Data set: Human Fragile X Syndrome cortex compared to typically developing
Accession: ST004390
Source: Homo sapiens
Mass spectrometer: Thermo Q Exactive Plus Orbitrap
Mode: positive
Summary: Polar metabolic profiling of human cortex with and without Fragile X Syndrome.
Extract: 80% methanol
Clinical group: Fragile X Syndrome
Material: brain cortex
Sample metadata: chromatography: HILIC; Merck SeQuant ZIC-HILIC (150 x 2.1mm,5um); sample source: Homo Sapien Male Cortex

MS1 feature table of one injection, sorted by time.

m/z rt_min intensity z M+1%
389.345 2.50 3.8e4 - -
183.149 2.50 3.5e4 - -
253.128 2.52 4.7e5 - -
104.053 2.52 2.8e5 - -
133.032 2.52 2.1e5 - -
168.123 2.52 7.4e4 - -
663.453 2.52 5.9e4 - -
85.051 2.52 3.1e4 - -
146.081 2.55 6.1e4 - -
366.212 2.55 3.6e4 - -
207.123 2.57 4.2e4 - -
223.096 2.57 3.8e4 - -
268.137 2.57 2.9e4 - -
147.065 2.60 7.1e4 - -
270.315 2.60 6.6e4 - -
134.063 2.60 4.9e4 - -
178.119 2.60 3.9e4 - -
114.062 2.60 3.8e4 - -
151.097 2.62 6.3e5 - -
105.034 2.62 3.7e5 - -
116.053 2.62 1.0e5 - -
237.196 2.62 7.9e4 - -
284.961 2.62 6.6e4 - -
158.083 2.62 6.4e4 - -
324.217 2.62 3.8e4 - -
118.065 2.64 2.5e5 - -
183.186 2.64 1.4e5 - -
316.186 2.64 8.9e4 - -
200.143 2.64 7.0e4 - -
102.055 2.64 5.7e4 - -
234.153 2.64 5.4e4 - -
141.102 2.64 5.0e4 - -
280.263 2.64 4.6e4 - -
127.123 2.64 4.3e4 - -
103.956 2.67 4.9e5 - -
226.913 2.67 3.2e5 - -
105.954 2.67 2.0e5 - -
215.094 2.67 4.9e4 - -
166.123 2.67 4.1e4 - -
383.330 2.67 4.0e4 - -
112.095 2.67 3.7e4 - -
74.072 2.69 3.2e5 - -
199.108 2.69 2.0e5 - -
245.095 2.69 9.4e4 - -
142.123 2.69 9.1e4 - -
101.108 2.69 4.8e4 - -
146.063 2.72 3.0e5 - -
180.065 2.72 2.6e5 - -
98.060 2.72 1.9e5 - -
170.117 2.72 1.3e5 - -
277.118 2.72 1.3e5 - -
404.142 2.72 9.0e4 - -
194.065 2.72 8.9e4 - -
211.108 2.72 7.6e4 - -
157.097 2.72 5.6e4 - -
149.060 2.72 5.0e4 - -
151.075 2.72 4.6e4 - -
318.166 2.72 4.4e4 - -
152.100 2.72 4.4e4 - -
310.141 2.74 3.2e5 1 23
171.100 2.74 8.4e4 - -
132.044 2.74 8.1e4 - -
128.954 2.74 7.1e4 - -
272.185 2.74 3.7e4 - -
143.081 2.77 2.7e5 - -
206.139 2.77 2.4e5 - -
316.284 2.77 7.0e4 - -
201.123 2.77 5.9e4 - -
157.170 2.77 5.8e4 - -
364.150 2.77 5.3e4 - -
160.097 2.77 5.1e4 - -
251.070 2.77 4.3e4 - -
427.218 2.77 4.1e4 - -
118.123 2.77 3.9e4 - -
93.041 2.77 3.8e4 - -
154.123 2.77 3.5e4 - -
168.138 2.77 3.4e4 - -
126.012 2.79 1.3e5 - -
204.142 2.79 9.2e4 - -
118.069 2.79 8.8e4 - -
134.096 2.79 5.7e4 - -
193.095 2.79 3.2e4 - -
123.041 2.81 2.7e5 - -
298.097 2.81 1.1e5 - -
150.038 2.81 8.5e4 - -
261.121 2.81 5.6e4 - -
145.134 2.81 5.4e4 - -
247.066 2.84 1.4e5 - -
99.056 2.84 4.3e4 - -
212.164 2.84 4.2e4 - -
211.119 2.86 6.2e4 - -
191.164 2.86 6.1e4 - -
170.093 2.86 4.3e4 - -
123.010 2.89 1.8e5 - -
127.087 2.89 1.6e5 - -
199.169 2.89 5.9e4 - -
214.118 2.89 5.7e4 - -
111.117 2.89 4.8e4 - -
92.037 2.91 5.8e5 - -
246.073 2.91 2.8e5 - -
235.119 2.91 2.5e5 - -
155.081 2.91 1.7e5 - -
79.042 2.91 1.3e5 - -
192.138 2.91 1.2e5 - -
159.157 2.91 1.0e5 - -
175.131 2.91 5.9e4 - -
326.378 2.91 5.0e4 - -
290.269 2.91 3.5e4 - -
123.045 2.93 4.5e5 - -
123.068 2.93 3.6e5 - -
287.100 2.93 9.0e4 - -
115.063 2.93 8.7e4 - -
354.409 2.93 7.5e4 - -
145.097 2.93 7.1e4 - -
296.125 2.93 6.5e4 - -
297.242 2.93 5.9e4 - -
123.064 2.96 4.3e5 - -
79.042 2.96 1.7e5 - -
148.097 2.96 7.4e4 - -
198.058 2.96 4.8e4 - -
420.332 2.96 4.8e4 - -
123.071 2.98 3.6e5 - -
326.207 2.98 1.3e5 - -
132.089 2.98 1.0e5 - -
119.060 3.01 4.0e5 - -
89.079 3.01 1.8e5 - -
79.022 3.01 1.4e5 - -
162.055 3.01 1.3e5 - -
172.112 3.03 5.4e5 - -
300.147 3.03 4.7e5 1 16
202.180 3.03 3.9e5 - -
416.373 3.03 3.7e5 1 26
131.064 3.03 3.6e5 - -
115.087 3.03 2.7e5 - -
200.143 3.03 2.4e5 - -
558.560 3.03 2.4e5 - -
185.071 3.03 2.2e5 - -
78.034 3.03 2.1e5 - -
94.065 3.03 1.9e5 - -
530.529 3.03 1.7e5 - -
143.118 3.03 1.6e5 - -
101.108 3.03 1.5e5 - -
435.166 3.03 1.5e5 - -
213.138 3.03 1.3e5 - -
89.071 3.03 1.1e5 - -
131.118 3.03 9.5e4 - -
133.076 3.03 9.4e4 - -
290.074 3.03 8.7e4 - -
232.169 3.03 8.6e4 - -
106.029 3.03 7.6e4 - -
241.180 3.03 6.5e4 - -
201.044 3.03 5.3e4 - -
76.076 3.03 5.2e4 - -
354.213 3.03 5.0e4 - -
74.072 3.05 4.9e5 - -
96.045 3.05 4.4e5 - -
105.045 3.05 1.6e5 - -
105.954 3.05 1.1e5 - -
156.042 3.05 1.1e5 - -
73.077 3.05 1.0e5 - -
247.173 3.05 1.0e5 - -
85.076 3.05 1.0e5 - -
116.062 3.05 7.8e4 - -
103.055 3.05 5.7e4 - -
119.086 3.08 4.8e5 - -
150.077 3.08 1.3e5 - -
188.071 3.08 1.1e5 - -
172.169 3.08 1.0e5 - -
108.045 3.08 9.0e4 - -
256.300 3.08 7.8e4 - -
159.092 3.08 7.6e4 - -
164.082 3.08 7.6e4 - -
120.065 3.08 7.5e4 - -
222.112 3.08 5.9e4 - -
167.093 3.10 2.1e5 - -
340.393 3.10 1.7e5 - -
146.063 3.10 1.7e5 - -
123.036 3.10 1.3e5 - -
285.334 3.10 1.0e5 - -
201.102 3.10 1.0e5 - -
115.095 3.10 6.2e4 - -
203.183 3.10 5.2e4 - -
172.097 3.13 3.9e5 - -
154.050 3.13 2.8e5 - -
177.066 3.15 9.4e4 - -
112.076 3.15 7.5e4 - -
130.065 3.15 7.1e4 - -
126.066 3.15 7.1e4 - -
146.980 3.17 4.0e5 - -
183.185 3.17 3.3e5 - -
137.107 3.17 1.4e5 - -
136.112 3.17 5.9e4 - -
103.039 3.17 3.6e4 - -
247.107 3.20 3.3e5 1 20
130.086 3.20 1.8e5 - -
300.192 3.20 9.0e4 - -
161.092 3.20 7.1e4 - -
295.165 3.20 6.2e4 - -
229.097 3.20 5.3e4 - -
163.075 3.20 4.9e4 - -
